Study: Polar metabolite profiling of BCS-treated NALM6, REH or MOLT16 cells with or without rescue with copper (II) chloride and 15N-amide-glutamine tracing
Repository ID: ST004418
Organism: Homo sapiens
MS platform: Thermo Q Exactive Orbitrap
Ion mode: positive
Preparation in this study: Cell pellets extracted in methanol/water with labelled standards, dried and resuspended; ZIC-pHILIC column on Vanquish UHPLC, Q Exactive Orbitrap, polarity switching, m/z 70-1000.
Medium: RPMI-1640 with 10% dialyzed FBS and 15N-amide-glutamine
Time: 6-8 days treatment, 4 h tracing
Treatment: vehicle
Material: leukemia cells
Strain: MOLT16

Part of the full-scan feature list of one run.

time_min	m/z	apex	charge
0.17	124.083	4.6e5	-
0.24	178.073	8.3e4	-
0.24	225.135	7.4e4	-
0.27	86.073	1.3e5	-
0.27	98.060	9.0e4	-
0.27	98.079	8.8e4	-
0.29	262.129	8.8e4	-
0.29	384.294	8.1e4	-
0.32	157.072	8.9e4	-
0.34	162.077	7.9e4	-
0.34	273.145	7.5e4	-
0.39	286.140	8.4e4	-
0.39	155.101	7.5e4	-
0.39	147.056	7.4e4	-
0.42	99.068	1.4e5	-
0.42	85.073	1.0e5	-
0.42	241.119	9.7e4	-
0.42	265.140	9.2e4	-
0.49	267.083	8.1e4	-
0.52	169.097	8.0e4	-
0.54	163.076	8.0e4	-
0.57	99.068	9.0e4	-
0.62	86.072	1.3e5	-
0.67	302.243	1.0e5	-
0.69	461.206	9.0e4	-
0.69	153.103	8.1e4	-
0.69	279.092	8.0e4	-
0.77	124.082	3.9e5	-
0.79	295.210	8.3e4	-
0.82	86.084	6.1e5	-
0.82	231.098	7.9e4	-
0.82	143.118	7.4e4	-
0.84	76.039	3.5e5	-
0.84	85.079	1.3e5	-
0.84	86.073	1.2e5	-
0.84	142.134	1.2e5	-
0.84	99.068	9.7e4	-
0.84	82.048	8.0e4	-
0.87	144.138	9.0e4	-
0.89	139.123	9.1e4	-
0.89	137.108	7.6e4	-
0.94	194.118	8.7e4	-
0.94	300.200	7.6e4	-
0.97	502.244	7.4e4	-
0.99	237.196	5.0e5	1
1.02	175.123	8.6e4	-
1.02	283.078	8.1e4	-
1.04	99.068	1.3e5	-
1.07	124.083	4.8e5	-
1.07	149.095	1.0e5	-
1.07	124.124	7.7e4	-
1.15	153.066	1.4e5	-
1.15	214.109	1.2e5	-
1.15	215.104	1.2e5	-
1.15	174.078	1.1e5	-
1.15	287.124	8.1e4	-
1.17	170.093	9.4e5	-
1.17	152.082	9.4e5	-
1.17	194.104	9.0e5	-
1.17	168.113	8.3e5	-
1.17	193.109	7.8e5	-
1.17	102.066	7.2e5	-
1.17	141.077	7.0e5	-
1.17	131.082	6.8e5	-
1.17	208.119	6.7e5	-
1.17	197.104	6.2e5	-
1.17	220.119	5.8e5	-
1.17	206.104	5.7e5	-
1.17	171.088	5.5e5	-
1.17	209.103	5.5e5	-
1.17	164.082	5.1e5	-
1.17	184.108	5.1e5	-
1.17	116.082	4.8e5	-
1.17	191.093	4.8e5	-
1.17	195.088	4.7e5	-
1.17	168.077	4.7e5	-
1.17	145.097	4.7e5	-
1.17	182.093	4.6e5	-
1.17	185.104	4.3e5	-
1.17	211.119	4.3e5	-
1.17	207.124	4.2e5	-
1.17	222.135	4.0e5	-
1.17	232.119	4.0e5	-
1.17	222.099	3.8e5	-
1.17	139.087	3.8e5	-
1.17	143.082	3.6e5	-
1.17	218.104	3.6e5	-
1.17	250.129	3.5e5	-
1.17	234.135	3.5e5	-
1.17	199.119	3.4e5	-
1.17	150.066	3.4e5	-
1.17	181.072	3.4e5	-
1.17	212.114	3.3e5	-
1.17	172.108	3.3e5	-
1.17	205.109	3.2e5	-
1.17	236.114	3.2e5	-
1.17	180.088	3.2e5	-
1.17	169.072	3.2e5	-
1.17	189.114	3.1e5	-
1.17	238.130	3.0e5	-
